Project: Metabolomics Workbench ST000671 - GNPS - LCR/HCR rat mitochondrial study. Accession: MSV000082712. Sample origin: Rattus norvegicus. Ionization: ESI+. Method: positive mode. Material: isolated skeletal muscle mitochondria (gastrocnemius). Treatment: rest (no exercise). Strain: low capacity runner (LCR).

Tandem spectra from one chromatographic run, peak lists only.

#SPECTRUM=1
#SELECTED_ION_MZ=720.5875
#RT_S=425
| ProductMz | rel_int |
| ---: | ---: |
| 720.5845 | 100 |
| 579.5325 | 30 |
| 184.0730 | 23 |
| 124.9995 | 1 |
| 185.0766 | 1 |

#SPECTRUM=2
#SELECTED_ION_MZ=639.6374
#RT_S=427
| ProductMz | rel_int |
| ---: | ---: |
| 639.6411 | 100 |
| 88.1135 | 41 |
| 534.5359 | 24 |
| 264.2695 | 18 |
| 552.5323 | 17 |
| 534.5104 | 15 |
| 516.5095 | 3 |
| 282.2813 | 2 |
| 622.4284 | 2 |

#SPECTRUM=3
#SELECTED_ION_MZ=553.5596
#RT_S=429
| ProductMz | rel_int |
| ---: | ---: |
| 535.5271 | 100 |
| 265.2712 | 40 |
| 264.2684 | 35 |
| 517.5142 | 9 |
| 283.2827 | 6 |
| 282.2795 | 5 |
| 252.2686 | 3 |
| 534.5281 | 3 |
| 253.2722 | 2 |
| 505.5113 | 2 |

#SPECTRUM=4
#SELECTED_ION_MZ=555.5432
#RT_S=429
| ProductMz | rel_int |
| ---: | ---: |
| 537.5330 | 100 |
| 519.5071 | 48 |
| 265.2737 | 29 |
| 414.2728 | 24 |
| 555.5430 | 20 |
| 266.2684 | 13 |
| 266.2823 | 3 |
| 264.2651 | 3 |

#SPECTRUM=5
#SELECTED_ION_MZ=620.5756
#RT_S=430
| ProductMz | rel_int |
| ---: | ---: |
| 603.4111 | 100 |
| 620.5810 | 52 |
| 277.2181 | 22 |
| 491.2852 | 15 |
| 133.0862 | 14 |
| 233.1913 | 13 |
| 239.1506 | 12 |
| 177.1129 | 7 |
| 321.2504 | 7 |
| 559.3840 | 6 |

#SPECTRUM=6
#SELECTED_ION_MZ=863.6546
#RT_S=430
| ProductMz | rel_int |
| ---: | ---: |
| 863.6429 | 100 |
| 776.5588 | 77 |
| 385.2739 | 24 |
| 392.2907 | 14 |
| 635.5392 | 13 |
| 184.0734 | 11 |
| 762.5907 | 4 |
| 185.0782 | 3 |
| 88.1133 | 2 |

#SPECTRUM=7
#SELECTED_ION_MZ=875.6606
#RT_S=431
| ProductMz | rel_int |
| ---: | ---: |
| 815.5085 | 100 |
| 776.5637 | 66 |
| 385.2724 | 17 |
| 875.6599 | 13 |
| 392.2946 | 9 |
| 772.4717 | 7 |
| 814.4991 | 6 |
| 367.1930 | 4 |
| 635.5410 | 4 |
| 762.5951 | 2 |

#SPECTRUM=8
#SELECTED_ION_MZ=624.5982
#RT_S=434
| ProductMz | rel_int |
| ---: | ---: |
| 624.5901 | 100 |
| 283.2704 | 30 |
| 551.2665 | 21 |

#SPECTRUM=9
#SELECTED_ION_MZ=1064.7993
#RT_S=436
| ProductMz | rel_int |
| ---: | ---: |
| 1064.7905 | 100 |
| 445.3642 | 47 |
| 603.4161 | 7 |
| 603.4061 | 6 |
| 429.3807 | 3 |
| 427.3503 | 2 |
| 289.2838 | 2 |
| 790.5477 | 2 |
| 289.3044 | 1 |
| 307.3056 | 1 |

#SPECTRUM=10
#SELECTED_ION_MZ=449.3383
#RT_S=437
| ProductMz | rel_int |
| ---: | ---: |
| 59.0605 | 100 |
| 59.0655 | 31 |

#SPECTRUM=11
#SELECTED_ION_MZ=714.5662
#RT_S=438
| ProductMz | rel_int |
| ---: | ---: |
| 714.5665 | 100 |
| 361.1704 | 19 |
| 209.1202 | 10 |
| 179.0621 | 4 |

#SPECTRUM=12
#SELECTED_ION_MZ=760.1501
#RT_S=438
| ProductMz | rel_int |
| ---: | ---: |
| 184.0730 | 100 |
| 618.5465 | 10 |
| 741.6117 | 6 |
| 185.0747 | 4 |
| 125.0033 | 3 |

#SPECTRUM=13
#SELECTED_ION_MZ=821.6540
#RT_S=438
| ProductMz | rel_int |
| ---: | ---: |
| 763.6041 | 100 |
| 184.0733 | 90 |
| 680.5657 | 19 |
| 762.6009 | 14 |
| 185.0743 | 13 |
| 720.5567 | 6 |
| 579.5382 | 6 |
| 553.3370 | 4 |
| 125.0013 | 3 |
| 810.6016 | 3 |

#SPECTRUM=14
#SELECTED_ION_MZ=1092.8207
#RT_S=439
| ProductMz | rel_int |
| ---: | ---: |
| 429.3730 | 100 |
| 1092.8071 | 96 |
| 790.5942 | 9 |
| 790.5688 | 4 |
| 1075.7487 | 4 |
| 165.0919 | 4 |
| 790.0585 | 4 |
| 1056.6483 | 2 |
| 1056.6942 | 2 |

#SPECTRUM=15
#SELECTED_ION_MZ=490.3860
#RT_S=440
| ProductMz | rel_int |
| ---: | ---: |
| 490.3889 | 100 |
| 100.1140 | 35 |
| 473.3389 | 15 |
| 473.3250 | 6 |
| 391.2747 | 3 |
| 83.0869 | 2 |
| 121.0654 | 1 |

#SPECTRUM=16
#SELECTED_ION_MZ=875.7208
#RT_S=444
| ProductMz | rel_int |
| ---: | ---: |
| 788.6089 | 100 |
| 184.0719 | 11 |
| 875.7128 | 5 |
| 815.5013 | 4 |
| 815.5248 | 3 |
| 690.6468 | 3 |
| 776.5439 | 3 |

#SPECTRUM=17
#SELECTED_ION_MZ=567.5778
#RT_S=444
| ProductMz | rel_int |
| ---: | ---: |
| 549.5439 | 100 |
| 265.2721 | 48 |
| 264.2690 | 43 |
| 531.5322 | 13 |
| 283.2822 | 6 |
| 282.2796 | 6 |
| 252.2691 | 4 |
| 253.2712 | 4 |
| 519.5332 | 4 |

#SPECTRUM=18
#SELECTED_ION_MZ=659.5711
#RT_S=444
| ProductMz | rel_int |
| ---: | ---: |
| 313.2721 | 100 |
| 314.2762 | 89 |
| 642.5172 | 33 |
| 624.5042 | 21 |
| 386.2753 | 19 |
| 385.2784 | 14 |
| 311.2357 | 12 |
| 312.2402 | 11 |
| 293.2253 | 8 |
| 294.2308 | 6 |

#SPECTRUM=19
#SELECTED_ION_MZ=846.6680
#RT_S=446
| ProductMz | rel_int |
| ---: | ---: |
| 661.6121 | 100 |
| 788.6076 | 45 |
| 184.0723 | 6 |
| 705.5812 | 3 |

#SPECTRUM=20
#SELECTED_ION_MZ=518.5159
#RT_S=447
| ProductMz | rel_int |
| ---: | ---: |
| 518.5223 | 100 |
| 151.0962 | 20 |
| 89.0637 | 8 |
| 133.0812 | 8 |
| 501.4880 | 5 |
| 100.1108 | 3 |

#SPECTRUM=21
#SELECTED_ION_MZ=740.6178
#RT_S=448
| ProductMz | rel_int |
| ---: | ---: |
| 740.6128 | 100 |
| 100.1126 | 15 |
| 599.4919 | 8 |
| 681.4926 | 5 |
| 599.5193 | 2 |
| 83.0835 | 2 |

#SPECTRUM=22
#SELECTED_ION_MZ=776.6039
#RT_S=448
| ProductMz | rel_int |
| ---: | ---: |
| 776.6093 | 100 |
| 385.2729 | 40 |
| 392.2933 | 21 |
| 184.0736 | 16 |
| 635.5405 | 13 |
| 716.4612 | 4 |
| 579.5358 | 3 |
| 758.5451 | 3 |
| 508.2769 | 3 |
| 733.5070 | 2 |

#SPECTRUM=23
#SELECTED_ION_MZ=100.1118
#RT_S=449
| ProductMz | rel_int |
| ---: | ---: |
| 55.0574 | 100 |
| 100.1144 | 87 |
| 83.0876 | 64 |
| 53.0448 | 3 |

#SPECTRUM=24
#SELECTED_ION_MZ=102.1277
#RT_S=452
| ProductMz | rel_int |
| ---: | ---: |
| 102.1298 | 100 |
| 60.0841 | 23 |
| 60.0474 | 16 |
| 58.0668 | 3 |
| 74.1037 | 1 |
| 84.0802 | 1 |
| 53.0048 | 1 |

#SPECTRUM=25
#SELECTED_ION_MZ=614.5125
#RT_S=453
| ProductMz | rel_int |
| ---: | ---: |
| 357.0723 | 100 |
| 100.1137 | 69 |
| 359.0734 | 32 |
| 358.0738 | 16 |
| 563.3414 | 10 |
| 340.2741 | 8 |
| 314.2908 | 8 |
| 73.0492 | 7 |

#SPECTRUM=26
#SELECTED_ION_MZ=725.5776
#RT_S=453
| ProductMz | rel_int |
| ---: | ---: |
| 665.4659 | 100 |
| 652.4208 | 41 |
| 335.1269 | 29 |
| 708.4727 | 20 |
| 496.2803 | 12 |
| 553.3295 | 9 |
| 365.2606 | 8 |

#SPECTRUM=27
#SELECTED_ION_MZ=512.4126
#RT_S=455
| ProductMz | rel_int |
| ---: | ---: |
| 271.1508 | 100 |
| 89.0587 | 19 |

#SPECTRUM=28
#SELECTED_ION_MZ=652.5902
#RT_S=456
| ProductMz | rel_int |
| ---: | ---: |
| 59.0676 | 100 |
| 652.5911 | 83 |
| 535.5320 | 75 |
| 88.1149 | 31 |

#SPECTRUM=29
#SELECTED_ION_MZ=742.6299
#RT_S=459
| ProductMz | rel_int |
| ---: | ---: |
| 742.6221 | 100 |
| 601.5480 | 47 |
| 184.0782 | 42 |
| 406.3108 | 29 |
| 707.5105 | 19 |
| 337.2646 | 18 |
| 100.1137 | 10 |

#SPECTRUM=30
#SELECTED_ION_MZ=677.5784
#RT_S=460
| ProductMz | rel_int |
| ---: | ---: |
| 677.5766 | 100 |
| 579.5344 | 16 |
| 59.0616 | 8 |
| 675.4199 | 5 |
| 59.0722 | 2 |

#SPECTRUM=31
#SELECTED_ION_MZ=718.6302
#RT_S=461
| ProductMz | rel_int |
| ---: | ---: |
| 718.6321 | 100 |
| 100.1130 | 27 |
| 184.0729 | 5 |
| 83.0873 | 2 |
| 577.5318 | 2 |
| 320.1895 | 1 |
| 658.4617 | 1 |
| 319.1982 | 1 |
| 313.2699 | 1 |
| 322.2111 | 1 |

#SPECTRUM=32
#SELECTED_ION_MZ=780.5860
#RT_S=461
| ProductMz | rel_int |
| ---: | ---: |
| 780.5801 | 100 |
| 389.3049 | 21 |
| 392.2941 | 10 |
| 639.5658 | 5 |
| 721.4788 | 4 |
| 184.0732 | 4 |
| 512.3091 | 2 |
| 597.4911 | 2 |
| 762.5686 | 2 |
| 361.2755 | 1 |

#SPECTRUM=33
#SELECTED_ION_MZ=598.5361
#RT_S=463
| ProductMz | rel_int |
| ---: | ---: |
| 563.5054 | 100 |
| 598.5344 | 52 |
| 313.2704 | 22 |
| 325.2839 | 12 |
| 311.2645 | 8 |
| 325.2572 | 6 |
| 299.2741 | 6 |
| 299.2607 | 3 |

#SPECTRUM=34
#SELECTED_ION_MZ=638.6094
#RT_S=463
| ProductMz | rel_int |
| ---: | ---: |
| 603.5253 | 100 |
| 638.6038 | 87 |
| 621.3133 | 23 |
| 621.5312 | 20 |
| 339.2788 | 17 |
| 283.2611 | 16 |
| 338.2725 | 14 |
| 311.2951 | 14 |
| 620.5905 | 12 |
| 314.2771 | 9 |

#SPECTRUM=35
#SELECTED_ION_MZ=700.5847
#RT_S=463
| ProductMz | rel_int |
| ---: | ---: |
| 700.5803 | 100 |
| 602.5306 | 60 |
| 683.3724 | 19 |
| 580.5399 | 14 |
| 165.0872 | 8 |
| 347.1746 | 8 |
| 602.4957 | 4 |

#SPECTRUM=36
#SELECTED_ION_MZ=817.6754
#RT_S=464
| ProductMz | rel_int |
| ---: | ---: |
| 730.5707 | 100 |
| 759.5766 | 46 |
| 800.6454 | 41 |
| 339.2874 | 30 |
| 782.6461 | 20 |
| 184.0725 | 16 |
| 186.0754 | 15 |
| 392.2946 | 12 |
| 185.0811 | 7 |
| 759.5366 | 7 |

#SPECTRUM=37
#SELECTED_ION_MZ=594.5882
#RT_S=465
| ProductMz | rel_int |
| ---: | ---: |
| 576.5765 | 100 |
| 594.5932 | 68 |
| 558.5547 | 66 |
| 100.1123 | 28 |

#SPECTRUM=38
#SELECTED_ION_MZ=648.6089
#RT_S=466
| ProductMz | rel_int |
| ---: | ---: |
| 648.6104 | 100 |
| 327.2853 | 96 |
| 361.2772 | 46 |
| 89.0658 | 17 |
| 100.1130 | 12 |

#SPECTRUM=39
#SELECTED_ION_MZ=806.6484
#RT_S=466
| ProductMz | rel_int |
| ---: | ---: |
| 806.6443 | 100 |
| 184.0727 | 44 |
| 665.5850 | 5 |
| 415.3197 | 3 |
| 387.2894 | 2 |

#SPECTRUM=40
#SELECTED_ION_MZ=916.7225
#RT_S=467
| ProductMz | rel_int |
| ---: | ---: |
| 429.3733 | 100 |
| 916.7142 | 34 |
| 219.1754 | 5 |
| 165.0921 | 2 |
| 899.7079 | 2 |

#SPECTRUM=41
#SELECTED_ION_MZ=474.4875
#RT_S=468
| ProductMz | rel_int |
| ---: | ---: |
| 107.0691 | 100 |
| 457.3166 | 93 |
| 289.2758 | 59 |
| 414.2753 | 53 |
| 275.2549 | 53 |
| 474.4882 | 38 |
| 457.4473 | 37 |
| 457.4651 | 25 |
| 59.0667 | 17 |
| 89.0633 | 16 |

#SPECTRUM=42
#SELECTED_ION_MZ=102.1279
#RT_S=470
| ProductMz | rel_int |
| ---: | ---: |
| 102.1298 | 100 |
| 60.0473 | 22 |
| 60.0843 | 22 |
| 74.1001 | 2 |
| 58.0680 | 1 |

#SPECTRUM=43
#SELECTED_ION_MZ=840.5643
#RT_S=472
| ProductMz | rel_int |
| ---: | ---: |
| 840.5686 | 100 |
| 782.5731 | 8 |
| 184.0743 | 6 |
| 823.5406 | 5 |
| 832.6897 | 3 |
| 264.2760 | 2 |
| 823.5783 | 1 |
| 822.6915 | 1 |
| 781.4868 | 1 |
| 233.1833 | 1 |

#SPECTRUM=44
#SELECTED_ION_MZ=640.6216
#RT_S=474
| ProductMz | rel_int |
| ---: | ---: |
| 640.6171 | 100 |
| 622.6083 | 77 |
| 623.3199 | 54 |
| 605.5573 | 42 |
| 605.5320 | 36 |
| 341.3030 | 27 |
| 340.2991 | 27 |
| 339.2912 | 27 |
| 340.2844 | 13 |

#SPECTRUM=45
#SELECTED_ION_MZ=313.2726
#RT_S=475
| ProductMz | rel_int |
| ---: | ---: |
| 149.0226 | 100 |
| 91.0553 | 52 |
| 205.0874 | 28 |
| 239.0646 | 13 |
| 269.0400 | 3 |
| 183.1085 | 3 |

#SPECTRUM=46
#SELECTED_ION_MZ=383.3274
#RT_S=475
| ProductMz | rel_int |
| ---: | ---: |
| 383.3297 | 100 |
| 271.1634 | 29 |
| 323.0052 | 18 |
| 81.0739 | 9 |

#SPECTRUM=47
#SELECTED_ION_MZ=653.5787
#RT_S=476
| ProductMz | rel_int |
| ---: | ---: |
| 653.5735 | 100 |
| 59.0614 | 11 |
| 57.0728 | 3 |

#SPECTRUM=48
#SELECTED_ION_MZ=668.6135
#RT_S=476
| ProductMz | rel_int |
| ---: | ---: |
| 385.2733 | 100 |
| 266.2791 | 13 |
| 100.1069 | 11 |
| 167.0891 | 6 |
| 107.0852 | 2 |

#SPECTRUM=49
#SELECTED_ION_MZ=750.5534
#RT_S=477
| ProductMz | rel_int |
| ---: | ---: |
| 750.5500 | 100 |
| 88.1143 | 11 |
| 387.2806 | 5 |
| 579.5154 | 4 |
| 386.2670 | 2 |
| 185.0685 | 1 |
| 652.5381 | 1 |
| 343.1521 | 1 |

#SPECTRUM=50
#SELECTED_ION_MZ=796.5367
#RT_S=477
| ProductMz | rel_int |
| ---: | ---: |
| 796.5397 | 100 |
| 616.6081 | 9 |
| 277.2172 | 4 |
| 779.5077 | 4 |
| 264.2661 | 4 |
| 184.0705 | 3 |
| 616.5786 | 3 |
| 779.5406 | 3 |
| 233.1859 | 1 |
| 89.0585 | 1 |

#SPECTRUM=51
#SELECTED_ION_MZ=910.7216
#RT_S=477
| ProductMz | rel_int |
| ---: | ---: |
| 910.7191 | 100 |
| 828.5532 | 33 |
| 811.6839 | 22 |
| 811.5128 | 14 |
| 100.1147 | 11 |
| 793.6558 | 7 |
| 630.5956 | 6 |
| 493.3781 | 6 |
| 811.4869 | 5 |
| 631.6221 | 4 |

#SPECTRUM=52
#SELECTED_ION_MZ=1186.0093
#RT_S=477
| ProductMz | rel_int |
| ---: | ---: |
| 617.5062 | 100 |
| 591.4929 | 68 |
| 1185.9932 | 16 |
| 617.5393 | 15 |
| 590.5479 | 9 |
| 184.0685 | 4 |

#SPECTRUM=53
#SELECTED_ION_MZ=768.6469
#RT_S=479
| ProductMz | rel_int |
| ---: | ---: |
| 627.5325 | 100 |
| 768.6484 | 79 |
| 100.1135 | 17 |
| 709.5185 | 12 |
| 341.2972 | 12 |
| 579.5398 | 10 |
| 653.5527 | 9 |
| 184.0789 | 5 |
| 653.5203 | 5 |
| 751.5284 | 4 |

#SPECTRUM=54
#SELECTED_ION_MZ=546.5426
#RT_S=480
| ProductMz | rel_int |
| ---: | ---: |
| 546.5466 | 100 |
| 151.0990 | 71 |
| 417.3234 | 18 |
| 511.3298 | 10 |
| 121.0644 | 10 |
| 133.0822 | 7 |
| 89.0593 | 5 |

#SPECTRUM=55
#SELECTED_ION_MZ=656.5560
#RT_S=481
| ProductMz | rel_int |
| ---: | ---: |
| 656.5605 | 100 |
| 385.2741 | 17 |
| 303.1595 | 16 |
| 591.3788 | 15 |
| 309.0395 | 8 |
| 337.0856 | 3 |
| 281.0176 | 3 |

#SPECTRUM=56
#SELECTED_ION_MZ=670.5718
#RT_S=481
| ProductMz | rel_int |
| ---: | ---: |
| 387.2769 | 100 |
| 387.3039 | 53 |

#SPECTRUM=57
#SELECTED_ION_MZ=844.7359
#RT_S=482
| ProductMz | rel_int |
| ---: | ---: |
| 659.5924 | 100 |
| 786.6020 | 79 |
| 445.3743 | 78 |
| 844.7386 | 78 |
| 184.0731 | 72 |
| 785.4411 | 54 |
| 185.0772 | 18 |
| 460.3586 | 7 |
| 445.3519 | 7 |
| 186.0798 | 4 |

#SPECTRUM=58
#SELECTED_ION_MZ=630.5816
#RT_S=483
| ProductMz | rel_int |
| ---: | ---: |
| 630.5747 | 100 |
| 100.1105 | 29 |
| 262.2500 | 10 |
| 612.5725 | 8 |
| 83.0894 | 4 |
| 265.2722 | 3 |

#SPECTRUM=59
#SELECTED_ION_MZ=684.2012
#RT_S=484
| ProductMz | rel_int |
| ---: | ---: |
| 684.1999 | 100 |
| 429.0855 | 24 |
| 341.0153 | 18 |
| 355.0711 | 10 |
| 207.0322 | 7 |
| 221.0850 | 4 |
| 400.9767 | 3 |
| 489.0491 | 3 |
| 281.0480 | 3 |
| 267.0001 | 3 |

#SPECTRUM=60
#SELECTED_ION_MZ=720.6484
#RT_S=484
| ProductMz | rel_int |
| ---: | ---: |
| 720.6484 | 100 |
| 579.5298 | 46 |
| 100.1127 | 21 |
| 660.4886 | 5 |
| 605.5496 | 5 |
| 184.0747 | 5 |
| 320.1880 | 5 |
| 313.1558 | 4 |
| 322.2128 | 2 |
| 620.6018 | 2 |

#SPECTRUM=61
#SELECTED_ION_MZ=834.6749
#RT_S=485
| ProductMz | rel_int |
| ---: | ---: |
| 834.6817 | 100 |
| 184.0738 | 31 |
| 817.7137 | 5 |
| 651.5277 | 3 |
| 778.5629 | 3 |
| 386.2822 | 3 |
| 775.5176 | 3 |
| 392.2927 | 3 |
| 385.2725 | 2 |
| 775.5569 | 2 |

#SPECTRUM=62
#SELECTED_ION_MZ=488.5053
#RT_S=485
| ProductMz | rel_int |
| ---: | ---: |
| 471.3292 | 100 |
| 359.2057 | 59 |
| 277.2137 | 20 |
| 121.0635 | 12 |
| 233.1904 | 12 |
| 133.0881 | 11 |
| 165.0894 | 10 |
| 488.4993 | 8 |
| 89.0603 | 8 |
| 321.2397 | 5 |

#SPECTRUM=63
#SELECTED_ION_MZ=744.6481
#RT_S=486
| ProductMz | rel_int |
| ---: | ---: |
| 603.5275 | 100 |
| 744.6427 | 60 |
| 406.3050 | 15 |
| 100.1140 | 11 |
| 184.0742 | 10 |
| 344.1953 | 4 |

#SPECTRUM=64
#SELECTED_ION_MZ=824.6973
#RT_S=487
| ProductMz | rel_int |
| ---: | ---: |
| 765.5966 | 100 |
| 641.5992 | 55 |
| 806.6624 | 25 |
| 807.6461 | 21 |
| 765.4906 | 16 |
| 683.5876 | 15 |
| 764.5745 | 13 |
| 640.6047 | 11 |
| 764.6408 | 7 |
| 264.2665 | 6 |

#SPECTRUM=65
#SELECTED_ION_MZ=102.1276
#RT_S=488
| ProductMz | rel_int |
| ---: | ---: |
| 102.1296 | 100 |
| 60.0843 | 19 |
| 60.0472 | 16 |
| 58.0692 | 1 |
| 74.0989 | 1 |

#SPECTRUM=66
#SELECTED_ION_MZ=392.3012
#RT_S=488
| ProductMz | rel_int |
| ---: | ---: |
| 149.0231 | 100 |
| 150.0253 | 44 |
| 167.0324 | 11 |
| 280.1656 | 8 |
| 168.0356 | 8 |
| 331.9493 | 8 |
| 113.1343 | 8 |
| 314.9279 | 7 |
| 121.0274 | 6 |
| 279.1625 | 5 |

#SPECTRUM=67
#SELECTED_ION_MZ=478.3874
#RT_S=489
| ProductMz | rel_int |
| ---: | ---: |
| 478.3888 | 100 |
| 88.1132 | 41 |

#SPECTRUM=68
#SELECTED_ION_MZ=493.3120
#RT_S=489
| ProductMz | rel_int |
| ---: | ---: |
| 493.3061 | 100 |
| 102.1286 | 20 |

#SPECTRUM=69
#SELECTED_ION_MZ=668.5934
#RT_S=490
| ProductMz | rel_int |
| ---: | ---: |
| 668.5952 | 100 |
| 650.6321 | 60 |
| 265.2733 | 31 |
| 313.2947 | 24 |
| 649.6260 | 21 |
| 632.6224 | 21 |
| 312.3037 | 8 |
| 650.6769 | 6 |
| 632.6437 | 6 |
| 311.2969 | 4 |

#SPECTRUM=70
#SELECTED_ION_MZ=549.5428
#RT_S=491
| ProductMz | rel_int |
| ---: | ---: |
| 476.4168 | 100 |
| 420.3539 | 69 |
| 149.0590 | 31 |
| 419.3529 | 26 |
| 532.4835 | 20 |
| 107.0498 | 19 |
| 475.4143 | 16 |
| 167.0700 | 15 |
| 150.0628 | 9 |
| 168.0743 | 5 |

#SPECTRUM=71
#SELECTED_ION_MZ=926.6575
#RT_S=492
| ProductMz | rel_int |
| ---: | ---: |
| 926.6556 | 100 |
| 508.3714 | 34 |
| 866.6329 | 25 |
| 448.3483 | 21 |
| 500.2654 | 6 |
| 628.4094 | 5 |
| 651.5386 | 4 |
| 825.6732 | 2 |
| 670.4583 | 2 |
| 866.5745 | 1 |

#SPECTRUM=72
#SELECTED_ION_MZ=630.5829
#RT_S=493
| ProductMz | rel_int |
| ---: | ---: |
| 630.5863 | 100 |
| 100.1120 | 16 |
| 413.3690 | 2 |
| 55.0567 | 2 |

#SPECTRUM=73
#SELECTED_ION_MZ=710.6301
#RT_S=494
| ProductMz | rel_int |
| ---: | ---: |
| 710.6262 | 100 |
| 693.4756 | 26 |
| 693.4510 | 14 |
| 100.1130 | 12 |
| 133.0826 | 9 |
| 89.0610 | 5 |
| 178.1128 | 5 |
| 320.1586 | 3 |
| 277.2152 | 3 |
| 693.3724 | 2 |

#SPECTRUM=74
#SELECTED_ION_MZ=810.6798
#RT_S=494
| ProductMz | rel_int |
| ---: | ---: |
| 810.6735 | 100 |
| 184.0725 | 93 |
| 751.5212 | 15 |
| 630.6152 | 13 |
| 264.2688 | 12 |
| 627.5302 | 10 |
| 648.6238 | 5 |
| 627.5821 | 5 |

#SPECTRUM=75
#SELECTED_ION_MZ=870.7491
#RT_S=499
| ProductMz | rel_int |
| ---: | ---: |
| 870.7456 | 100 |
| 794.6854 | 19 |
| 632.6343 | 8 |
| 812.6938 | 5 |
| 264.2686 | 3 |
| 59.0632 | 2 |
| 614.6235 | 2 |
| 650.6377 | 1 |
| 783.5701 | 1 |

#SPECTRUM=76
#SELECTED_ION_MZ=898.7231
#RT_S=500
| ProductMz | rel_int |
| ---: | ---: |
| 898.7100 | 100 |
| 838.6838 | 27 |
| 651.5319 | 7 |
| 88.1130 | 5 |
| 811.5966 | 5 |
| 779.6193 | 4 |
| 837.6971 | 4 |
| 839.6088 | 3 |
| 429.3736 | 2 |
| 779.5933 | 2 |

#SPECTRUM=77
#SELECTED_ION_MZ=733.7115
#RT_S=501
| ProductMz | rel_int |
| ---: | ---: |
| 616.6061 | 100 |
| 634.6217 | 43 |
| 184.0757 | 32 |
| 262.2522 | 23 |
| 598.6025 | 14 |
| 616.5782 | 10 |
| 185.0762 | 10 |
| 733.7099 | 10 |
| 598.5801 | 9 |
| 634.6013 | 6 |

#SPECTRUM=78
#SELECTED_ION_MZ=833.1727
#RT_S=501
| ProductMz | rel_int |
| ---: | ---: |
| 670.6539 | 100 |
| 833.1631 | 68 |
| 652.6566 | 53 |
| 651.6509 | 21 |
| 670.6960 | 19 |
| 652.6309 | 18 |
| 828.5375 | 14 |
| 651.5537 | 8 |
| 670.6314 | 6 |
| 184.0691 | 4 |

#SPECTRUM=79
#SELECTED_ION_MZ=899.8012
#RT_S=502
| ProductMz | rel_int |
| ---: | ---: |
| 839.6830 | 100 |
| 812.5985 | 74 |
| 812.6271 | 56 |
| 899.7908 | 50 |
| 780.6191 | 39 |
| 632.6204 | 37 |
| 882.5605 | 36 |
| 88.1131 | 32 |
| 794.6312 | 24 |
| 838.6741 | 20 |

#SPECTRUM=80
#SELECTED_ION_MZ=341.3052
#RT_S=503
| ProductMz | rel_int |
| ---: | ---: |
| 341.3102 | 100 |
| 229.0425 | 26 |
| 280.9572 | 22 |
| 247.0478 | 20 |
| 165.0646 | 11 |

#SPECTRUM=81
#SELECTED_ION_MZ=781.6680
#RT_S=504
| ProductMz | rel_int |
| ---: | ---: |
| 721.5283 | 100 |
| 781.6713 | 87 |
| 722.4894 | 85 |
| 184.0725 | 56 |
| 721.5865 | 55 |
| 598.4914 | 44 |
| 779.0146 | 17 |
| 721.4841 | 16 |
| 661.5154 | 16 |
| 576.5223 | 15 |

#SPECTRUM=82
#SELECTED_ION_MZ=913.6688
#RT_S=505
| ProductMz | rel_int |
| ---: | ---: |
| 913.6638 | 100 |
| 652.6552 | 26 |
| 814.7056 | 19 |
| 634.6523 | 11 |
| 556.3495 | 6 |
| 814.7366 | 5 |
| 826.5639 | 4 |
| 794.5683 | 4 |
| 493.3697 | 3 |
| 764.5599 | 3 |

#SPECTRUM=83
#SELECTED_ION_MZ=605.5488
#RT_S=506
| ProductMz | rel_int |
| ---: | ---: |
| 605.5476 | 100 |
| 264.2705 | 12 |
| 265.2717 | 6 |
| 335.1747 | 5 |
| 587.5935 | 4 |
| 283.2805 | 4 |
| 279.1146 | 3 |
| 297.1212 | 2 |
| 271.1997 | 2 |
| 241.0647 | 2 |

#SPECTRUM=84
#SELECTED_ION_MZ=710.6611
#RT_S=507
| ProductMz | rel_int |
| ---: | ---: |
| 710.6552 | 100 |
| 693.4609 | 69 |
| 693.4824 | 59 |
| 88.1128 | 39 |
| 278.2171 | 34 |
| 177.1097 | 30 |
| 605.6024 | 18 |
| 100.1195 | 4 |

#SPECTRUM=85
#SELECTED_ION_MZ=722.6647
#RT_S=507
| ProductMz | rel_int |
| ---: | ---: |
| 722.6609 | 100 |
| 605.6068 | 75 |
| 607.5604 | 48 |
| 623.6147 | 46 |
| 100.1122 | 24 |
| 662.5056 | 23 |
| 264.2739 | 21 |
| 587.5969 | 15 |
| 277.2093 | 13 |
| 430.3358 | 13 |

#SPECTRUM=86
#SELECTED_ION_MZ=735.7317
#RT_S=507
| ProductMz | rel_int |
| ---: | ---: |
| 735.7279 | 100 |
| 88.1136 | 26 |
| 630.6160 | 24 |
| 648.6293 | 10 |
| 264.2685 | 5 |
| 184.0727 | 3 |
| 612.6118 | 2 |
| 282.2779 | 1 |
| 600.5922 | 1 |
| 718.5236 | 1 |

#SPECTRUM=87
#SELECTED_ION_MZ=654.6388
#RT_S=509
| ProductMz | rel_int |
| ---: | ---: |
| 654.6392 | 100 |
| 636.6184 | 4 |
| 184.0776 | 3 |
| 100.1160 | 3 |

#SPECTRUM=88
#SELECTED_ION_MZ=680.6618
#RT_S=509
| ProductMz | rel_int |
| ---: | ---: |
| 663.4535 | 100 |
| 607.3947 | 29 |
| 575.4998 | 27 |
| 551.3255 | 24 |
| 680.6541 | 24 |
| 383.3145 | 22 |
| 407.3188 | 21 |
| 495.2653 | 20 |
| 439.2082 | 7 |
| 495.2396 | 4 |

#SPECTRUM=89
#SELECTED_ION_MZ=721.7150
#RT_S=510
| ProductMz | rel_int |
| ---: | ---: |
| 580.5397 | 100 |
| 451.2165 | 38 |
| 604.6047 | 19 |
| 661.5070 | 14 |
| 321.2062 | 12 |
| 606.5566 | 10 |
| 579.5443 | 9 |
| 721.7147 | 8 |
| 264.2705 | 8 |
| 622.6118 | 7 |

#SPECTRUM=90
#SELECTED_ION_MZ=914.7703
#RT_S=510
| ProductMz | rel_int |
| ---: | ---: |
| 914.7695 | 100 |
| 88.1136 | 6 |
| 653.6649 | 6 |
| 832.5886 | 5 |
| 856.6694 | 4 |
| 809.7067 | 3 |
| 635.6608 | 3 |
| 829.5574 | 2 |
| 815.7126 | 2 |
| 838.6516 | 2 |

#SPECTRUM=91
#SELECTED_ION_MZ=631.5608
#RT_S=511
| ProductMz | rel_int |
| ---: | ---: |
| 631.5623 | 100 |
| 262.2575 | 48 |
| 263.2570 | 24 |
| 265.2744 | 21 |
| 264.2726 | 19 |
| 280.2651 | 6 |
| 613.5626 | 5 |
| 88.1175 | 3 |
| 251.2484 | 3 |
| 429.3840 | 2 |

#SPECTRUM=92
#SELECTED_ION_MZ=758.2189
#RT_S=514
| ProductMz | rel_int |
| ---: | ---: |
| 758.2161 | 100 |
| 281.0505 | 15 |
| 503.1018 | 12 |
| 341.0157 | 9 |
| 429.0844 | 8 |
| 415.0350 | 6 |
| 355.0679 | 6 |
| 147.0642 | 4 |
| 221.0835 | 3 |
| 207.0292 | 2 |

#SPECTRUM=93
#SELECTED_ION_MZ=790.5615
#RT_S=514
| ProductMz | rel_int |
| ---: | ---: |
| 790.5616 | 100 |
| 184.0717 | 33 |
| 605.5355 | 23 |
| 649.5064 | 10 |
| 605.5677 | 10 |
| 341.2938 | 6 |
| 86.0968 | 3 |
| 124.9975 | 2 |

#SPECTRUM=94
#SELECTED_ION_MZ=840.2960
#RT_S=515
| ProductMz | rel_int |
| ---: | ---: |
| 840.3053 | 100 |
| 780.6244 | 93 |
| 264.2505 | 58 |
| 659.6553 | 50 |
| 838.6777 | 24 |
| 647.6678 | 7 |
| 100.1151 | 3 |

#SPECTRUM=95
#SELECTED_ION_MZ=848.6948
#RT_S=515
| ProductMz | rel_int |
| ---: | ---: |
| 848.6928 | 100 |
| 662.6148 | 45 |
| 663.6196 | 32 |
| 790.6074 | 12 |
| 761.5788 | 12 |
| 471.0652 | 9 |
| 761.6158 | 8 |

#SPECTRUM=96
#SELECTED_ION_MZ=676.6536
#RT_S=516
| ProductMz | rel_int |
| ---: | ---: |
| 676.6591 | 100 |
| 658.6382 | 12 |
| 659.4785 | 11 |
| 616.1701 | 8 |
| 280.2592 | 7 |
| 264.2680 | 6 |
| 263.2410 | 4 |
| 547.3619 | 4 |
| 438.4273 | 3 |
| 292.3011 | 3 |

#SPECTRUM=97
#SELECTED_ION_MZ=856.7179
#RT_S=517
| ProductMz | rel_int |
| ---: | ---: |
| 838.7144 | 100 |
| 856.7126 | 67 |
| 676.6598 | 38 |
| 658.6511 | 34 |
| 264.2680 | 12 |
| 761.5067 | 10 |
| 791.5549 | 8 |
| 646.6476 | 6 |
| 673.5135 | 6 |
| 773.5356 | 5 |

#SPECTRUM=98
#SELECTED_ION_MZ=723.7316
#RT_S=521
| ProductMz | rel_int |
| ---: | ---: |
| 723.7318 | 100 |
| 618.6160 | 22 |
| 88.1132 | 21 |
| 636.6296 | 10 |
| 608.5715 | 7 |
| 264.2680 | 6 |
| 663.4490 | 4 |
| 600.6060 | 3 |
| 706.4960 | 2 |
| 607.3804 | 2 |

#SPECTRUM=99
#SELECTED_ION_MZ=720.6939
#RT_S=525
| ProductMz | rel_int |
| ---: | ---: |
| 579.5330 | 100 |
| 720.6876 | 87 |
| 605.5508 | 13 |
| 184.0730 | 11 |
| 308.2926 | 9 |
| 703.4822 | 6 |
| 421.3335 | 6 |
| 313.1406 | 5 |
| 423.3466 | 5 |
| 702.6780 | 4 |

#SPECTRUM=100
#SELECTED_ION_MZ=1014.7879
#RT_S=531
| ProductMz | rel_int |
| ---: | ---: |
| 1014.7952 | 100 |
| 979.6248 | 13 |
| 635.5262 | 8 |
| 997.6379 | 7 |
| 307.2977 | 6 |
| 397.0552 | 6 |
| 635.5530 | 5 |
| 630.4996 | 2 |
| 630.5270 | 2 |
| 607.4816 | 2 |

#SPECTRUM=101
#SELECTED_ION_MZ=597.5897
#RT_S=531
| ProductMz | rel_int |
| ---: | ---: |
| 81.0731 | 100 |

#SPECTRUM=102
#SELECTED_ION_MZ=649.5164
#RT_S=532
| ProductMz | rel_int |
| ---: | ---: |
| 649.5138 | 100 |
| 632.6149 | 14 |
| 562.4070 | 5 |
| 95.0858 | 3 |
| 530.4528 | 3 |
| 123.1187 | 2 |
| 88.1107 | 2 |
| 282.2773 | 2 |
| 264.2652 | 1 |
| 632.6409 | 1 |

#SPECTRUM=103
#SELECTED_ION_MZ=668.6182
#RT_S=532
| ProductMz | rel_int |
| ---: | ---: |
| 668.6210 | 100 |
| 633.5862 | 83 |
| 369.3324 | 47 |
| 339.2861 | 35 |
| 651.5706 | 25 |
| 341.3014 | 18 |
| 275.2690 | 7 |
| 367.3305 | 4 |

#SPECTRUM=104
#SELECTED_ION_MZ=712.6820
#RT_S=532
| ProductMz | rel_int |
| ---: | ---: |
| 694.6678 | 100 |
| 712.6733 | 92 |
| 282.2904 | 4 |

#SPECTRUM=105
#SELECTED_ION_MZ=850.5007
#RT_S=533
| ProductMz | rel_int |
| ---: | ---: |
| 599.4980 | 100 |
| 833.5005 | 43 |
| 850.4921 | 22 |
| 599.5326 | 12 |
| 792.5709 | 9 |
| 762.6073 | 7 |
| 184.0614 | 4 |

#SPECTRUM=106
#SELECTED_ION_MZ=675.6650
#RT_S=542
| ProductMz | rel_int |
| ---: | ---: |
| 640.6279 | 100 |
| 360.3516 | 22 |
| 675.6625 | 20 |
| 658.6417 | 2 |

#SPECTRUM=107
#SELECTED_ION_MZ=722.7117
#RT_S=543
| ProductMz | rel_int |
| ---: | ---: |
| 722.7117 | 100 |
| 607.5624 | 38 |
| 704.6773 | 14 |
| 59.0622 | 8 |
| 705.4304 | 7 |
| 705.4852 | 6 |
| 581.5399 | 6 |
| 579.5339 | 6 |
| 705.6243 | 4 |
| 423.3397 | 3 |

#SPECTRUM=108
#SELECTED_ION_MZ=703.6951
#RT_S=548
| ProductMz | rel_int |
| ---: | ---: |
| 703.6973 | 100 |
| 184.0735 | 7 |
| 640.6245 | 2 |

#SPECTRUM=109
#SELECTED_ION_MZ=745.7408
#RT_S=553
| ProductMz | rel_int |
| ---: | ---: |
| 745.7309 | 100 |
| 88.1136 | 25 |
| 88.0768 | 8 |
| 604.5480 | 4 |
| 184.0732 | 3 |
| 604.5257 | 3 |
| 680.6267 | 1 |
| 603.5150 | 1 |
| 197.0760 | 1 |

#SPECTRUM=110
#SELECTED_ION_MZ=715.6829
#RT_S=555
| ProductMz | rel_int |
| ---: | ---: |
| 445.1949 | 100 |
| 715.6733 | 89 |
| 59.0641 | 31 |
| 600.5095 | 31 |

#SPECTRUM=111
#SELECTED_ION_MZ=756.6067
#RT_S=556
| ProductMz | rel_int |
| ---: | ---: |
| 756.6022 | 100 |
| 696.5842 | 26 |
| 337.2410 | 19 |
| 184.0739 | 4 |
| 397.2911 | 3 |
| 100.1138 | 2 |
| 416.3174 | 2 |
| 636.5325 | 1 |
| 696.6271 | 1 |

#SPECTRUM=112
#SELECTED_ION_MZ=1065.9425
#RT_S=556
| ProductMz | rel_int |
| ---: | ---: |
| 391.2863 | 100 |
| 640.6208 | 59 |
| 1065.9486 | 28 |
| 675.6658 | 20 |
| 149.0234 | 11 |
| 279.1523 | 5 |
| 680.6050 | 4 |
| 167.0352 | 4 |

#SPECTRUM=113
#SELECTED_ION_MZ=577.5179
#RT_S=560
| ProductMz | rel_int |
| ---: | ---: |
| 577.5173 | 100 |
| 560.3877 | 71 |
| 448.2604 | 9 |
| 278.2194 | 9 |
| 277.2143 | 8 |
| 133.0844 | 7 |
| 234.1938 | 6 |
| 197.0785 | 6 |
| 233.1883 | 4 |
| 447.2621 | 4 |

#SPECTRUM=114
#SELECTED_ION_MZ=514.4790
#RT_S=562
| ProductMz | rel_int |
| ---: | ---: |
| 514.4802 | 100 |
| 88.1139 | 36 |
| 100.1142 | 26 |
| 135.0719 | 7 |

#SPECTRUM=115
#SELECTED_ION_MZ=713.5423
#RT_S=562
| ProductMz | rel_int |
| ---: | ---: |
| 713.5353 | 100 |
| 496.4430 | 35 |
| 197.0835 | 21 |
| 468.4133 | 11 |
| 147.1133 | 3 |

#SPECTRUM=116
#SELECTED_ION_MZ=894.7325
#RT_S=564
| ProductMz | rel_int |
| ---: | ---: |
| 894.7309 | 100 |
| 100.1129 | 13 |
| 83.0866 | 1 |
| 807.5715 | 1 |
| 835.6030 | 1 |

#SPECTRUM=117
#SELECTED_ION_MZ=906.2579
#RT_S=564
| ProductMz | rel_int |
| ---: | ---: |
| 906.2703 | 100 |
| 429.0979 | 18 |
| 341.0195 | 9 |
| 355.0711 | 8 |
| 281.0523 | 5 |
| 355.0558 | 2 |
| 221.0853 | 2 |

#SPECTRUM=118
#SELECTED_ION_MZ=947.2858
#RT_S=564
| ProductMz | rel_int |
| ---: | ---: |
| 947.2828 | 100 |
| 59.0647 | 5 |
